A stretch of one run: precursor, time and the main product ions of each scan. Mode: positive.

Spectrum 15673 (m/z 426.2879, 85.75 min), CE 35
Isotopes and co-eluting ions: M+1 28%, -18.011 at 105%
very strong	408.207
medium	192.128, 254.164, 287.212, 324.273, 339.279, 368.118, 372.662, 375.124, 380.421, 390.880, 395.665, 409.442, 411.450

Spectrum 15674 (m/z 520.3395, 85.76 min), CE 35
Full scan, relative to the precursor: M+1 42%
very strong	184.035, 502.512
medium	471.775

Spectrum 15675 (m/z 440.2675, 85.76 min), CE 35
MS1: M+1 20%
very strong	235.220, 356.881, 422.258
strong	161.058, 203.168, 243.169, 272.211, 313.103, 386.796, 404.242
medium	166.864, 184.049, 282.969, 370.234

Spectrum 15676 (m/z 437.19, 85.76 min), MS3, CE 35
very strong	394.387, 419.326
strong	337.374
medium	393.253

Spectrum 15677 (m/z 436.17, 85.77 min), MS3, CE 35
very strong	360.561

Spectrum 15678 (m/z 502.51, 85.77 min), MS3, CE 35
very strong	274.273, 443.481

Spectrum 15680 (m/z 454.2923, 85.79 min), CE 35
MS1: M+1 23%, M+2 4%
very strong	437.217
strong	314.364, 436.352
medium	424.294
weak	394.353

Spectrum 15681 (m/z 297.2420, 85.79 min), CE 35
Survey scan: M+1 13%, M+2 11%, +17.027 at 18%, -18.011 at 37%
very strong	279.278
medium	209.244, 239.191
weak	197.055, 243.261

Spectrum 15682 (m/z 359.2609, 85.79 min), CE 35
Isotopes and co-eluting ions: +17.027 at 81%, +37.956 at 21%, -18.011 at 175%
very strong	341.294
medium	265.171
weak	183.002, 309.983

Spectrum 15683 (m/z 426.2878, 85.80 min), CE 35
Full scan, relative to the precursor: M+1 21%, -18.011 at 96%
very strong	408.327
strong	339.199, 416.882
medium	181.099, 232.125, 269.927, 286.084, 311.928, 314.330, 335.748, 357.440, 372.856, 395.077, 407.692

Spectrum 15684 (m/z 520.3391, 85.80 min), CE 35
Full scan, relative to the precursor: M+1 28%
very strong	184.088, 502.476
weak	470.426

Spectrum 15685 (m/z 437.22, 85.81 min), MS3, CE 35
very strong	394.415
strong	259.203, 361.554, 377.104, 393.475, 395.373, 419.501
medium	314.305, 409.438

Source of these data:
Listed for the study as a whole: food metagenome, blank sample
Acquired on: LTQ-FT (Thermo Fisher Scientific)
Sample: food: Liquid milk; organism: food metagenome
Project: Untargeted metabolome analysis of foods using LC-MS (1)
Repository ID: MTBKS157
